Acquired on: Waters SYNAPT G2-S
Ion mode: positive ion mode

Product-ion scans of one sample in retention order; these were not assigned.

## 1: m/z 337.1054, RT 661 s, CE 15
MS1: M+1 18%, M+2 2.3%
| m/z | rel. int. |
|---|---|
| 105.0636 | 6 |
| 121.0944 | 3 |
| 126.8744 | 3 |
| 152.0610 | 6 |
| 171.0927 | 5 |
| 173.0188 | 8 |
| 181.0949 | 3 |
| 192.9466 | 6 |
| 201.7953 | 6 |
| 202.0765 | 8 |
| 203.1625 | 3 |
| 222.9080 | 3 |
| 224.1448 | 3 |
| 225.1605 | 4 |
| 240.8846 | 6 |
| 253.9460 | 3 |
| 258.8589 | 5 |
| 267.2051 | 4 |
| 291.0728 | 3 |
| 295.0909 | 3 |
| 321.1454 | 4 |
| 337.1067 | 100 |

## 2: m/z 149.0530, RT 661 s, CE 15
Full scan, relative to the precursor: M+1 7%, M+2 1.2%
| m/z | rel. int. |
|---|---|
| 75.9745 | 20 |
| 105.0223 | 28 |
| 105.0264 | 100 |
| 106.0303 | 9 |
| 109.0676 | 12 |
| 111.0860 | 8 |

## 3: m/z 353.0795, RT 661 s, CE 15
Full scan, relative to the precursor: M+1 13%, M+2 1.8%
| m/z | rel. int. |
|---|---|
| 91.0482 | 55 |
| 95.0803 | 56 |
| 101.0553 | 37 |
| 110.0531 | 28 |
| 112.0691 | 51 |
| 115.0856 | 34 |
| 138.8735 | 27 |
| 174.0975 | 72 |
| 200.9824 | 48 |
| 207.8201 | 34 |
| 219.0594 | 52 |
| 227.1774 | 32 |
| 252.9265 | 34 |
| 255.1646 | 83 |
| 275.1857 | 41 |
| 293.1761 | 30 |
| 296.2880 | 37 |
| 314.2151 | 42 |
| 314.3820 | 65 |
| 325.2133 | 100 |
| 329.8734 | 54 |
| 339.8994 | 34 |

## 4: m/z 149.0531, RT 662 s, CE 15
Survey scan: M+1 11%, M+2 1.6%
| m/z | rel. int. |
|---|---|
| 64.0809 | 16 |
| 78.0336 | 12 |
| 105.0263 | 100 |
| 105.9530 | 9 |
| 110.0606 | 16 |
| 149.0515 | 40 |

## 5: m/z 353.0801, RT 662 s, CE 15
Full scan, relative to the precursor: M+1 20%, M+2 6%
| m/z | rel. int. |
|---|---|
| 93.0620 | 37 |
| 98.0902 | 69 |
| 99.0709 | 37 |
| 107.0783 | 44 |
| 119.0752 | 79 |
| 141.0616 | 48 |
| 142.0814 | 98 |
| 147.1103 | 46 |
| 162.8691 | 48 |
| 185.0034 | 96 |
| 198.1517 | 58 |
| 199.1105 | 38 |
| 211.1387 | 48 |
| 238.1576 | 75 |
| 241.1683 | 56 |
| 255.1703 | 79 |
| 255.8688 | 37 |
| 294.1249 | 44 |
| 298.2200 | 58 |
| 308.1605 | 40 |
| 312.0119 | 44 |
| 325.2120 | 100 |

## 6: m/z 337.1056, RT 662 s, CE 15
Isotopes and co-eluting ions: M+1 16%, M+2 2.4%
| m/z | rel. int. |
|---|---|
| 83.0279 | 3 |
| 83.0774 | 3 |
| 119.0441 | 4 |
| 156.8838 | 3 |
| 171.1109 | 13 |
| 173.0434 | 6 |
| 177.0463 | 6 |
| 192.0913 | 8 |
| 193.1192 | 4 |
| 205.0315 | 3 |
| 206.2414 | 2 |
| 219.1941 | 2 |
| 224.9914 | 3 |
| 232.1572 | 2 |
| 232.9917 | 2 |
| 247.2415 | 2 |
| 257.1363 | 4 |
| 258.8108 | 5 |
| 276.8848 | 4 |
| 295.0477 | 5 |
| 319.9985 | 3 |
| 337.1069 | 100 |

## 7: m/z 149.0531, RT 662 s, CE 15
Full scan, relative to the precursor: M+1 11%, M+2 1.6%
| m/z | rel. int. |
|---|---|
| 77.0308 | 45 |
| 78.0353 | 65 |
| 91.0482 | 28 |
| 105.0236 | 65 |
| 106.0366 | 26 |
| 111.0737 | 100 |
| 123.0901 | 37 |
| 149.0554 | 84 |

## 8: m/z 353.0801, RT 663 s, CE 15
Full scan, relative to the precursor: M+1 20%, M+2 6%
| m/z | rel. int. |
|---|---|
| 72.0723 | 21 |
| 84.9521 | 22 |
| 93.0637 | 38 |
| 156.8835 | 47 |
| 164.8690 | 31 |
| 165.8624 | 22 |
| 166.8642 | 20 |
| 175.8522 | 28 |
| 194.9556 | 16 |
| 198.9001 | 58 |
| 211.1361 | 15 |
| 213.8628 | 40 |
| 249.1797 | 17 |
| 255.0620 | 46 |
| 255.1691 | 100 |
| 269.0051 | 28 |
| 293.8761 | 25 |
| 293.9750 | 39 |
| 299.1581 | 48 |
| 312.0143 | 23 |
| 312.0839 | 21 |
| 339.2711 | 66 |

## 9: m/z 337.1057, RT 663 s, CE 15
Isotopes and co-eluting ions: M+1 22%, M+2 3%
| m/z | rel. int. |
|---|---|
| 63.0608 | 9 |
| 71.9680 | 9 |
| 109.9113 | 10 |
| 125.0893 | 8 |
| 163.8660 | 9 |
| 179.7863 | 12 |
| 194.8038 | 9 |
| 204.0549 | 17 |
| 222.8752 | 8 |
| 233.0660 | 12 |
| 235.2679 | 8 |
| 236.0901 | 10 |
| 243.9731 | 13 |
| 247.8944 | 9 |
| 253.1395 | 9 |
| 297.7076 | 9 |
| 308.0620 | 9 |
| 317.1413 | 11 |
| 317.8723 | 13 |
| 334.8326 | 8 |
| 335.2210 | 8 |
| 337.1048 | 100 |

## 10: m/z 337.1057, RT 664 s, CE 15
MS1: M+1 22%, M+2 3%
| m/z | rel. int. |
|---|---|
| 109.9745 | 4 |
| 127.0010 | 8 |
| 127.9623 | 13 |
| 133.9452 | 5 |
| 159.0609 | 4 |
| 179.2188 | 13 |
| 195.8739 | 6 |
| 217.9407 | 5 |
| 225.0915 | 8 |
| 226.1005 | 5 |
| 238.1848 | 5 |
| 250.0467 | 9 |
| 277.8445 | 9 |
| 296.2952 | 6 |
| 299.2890 | 8 |
| 305.1523 | 12 |
| 311.3505 | 11 |
| 320.8439 | 23 |
| 337.1044 | 100 |

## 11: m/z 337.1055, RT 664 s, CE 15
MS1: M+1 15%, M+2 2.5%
| m/z | rel. int. |
|---|---|
| 92.9619 | 37 |
| 96.8728 | 84 |
| 103.8580 | 36 |
| 122.8299 | 27 |
| 125.0661 | 30 |
| 129.8369 | 33 |
| 139.1265 | 26 |
| 160.0069 | 65 |
| 170.0289 | 30 |
| 183.9637 | 55 |
| 185.8331 | 52 |
| 192.0914 | 29 |
| 202.0629 | 29 |
| 226.1643 | 43 |
| 227.7816 | 45 |
| 232.1844 | 76 |
| 256.8559 | 32 |
| 274.1609 | 58 |
| 278.7579 | 66 |
| 300.2590 | 73 |
| 315.1062 | 85 |
| 337.1041 | 100 |

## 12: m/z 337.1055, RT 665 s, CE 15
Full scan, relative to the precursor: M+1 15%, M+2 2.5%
| m/z | rel. int. |
|---|---|
| 81.0626 | 32 |
| 98.0851 | 17 |
| 121.9714 | 9 |
| 170.9908 | 9 |
| 171.0943 | 14 |
| 190.8302 | 12 |
| 191.0940 | 14 |
| 193.0895 | 11 |
| 211.0205 | 8 |
| 216.9201 | 10 |
| 267.9729 | 14 |
| 280.0926 | 13 |
| 282.2746 | 12 |
| 291.9958 | 11 |
| 323.1115 | 11 |
| 329.7355 | 12 |
| 329.8085 | 11 |
| 330.0031 | 8 |
| 337.1065 | 100 |
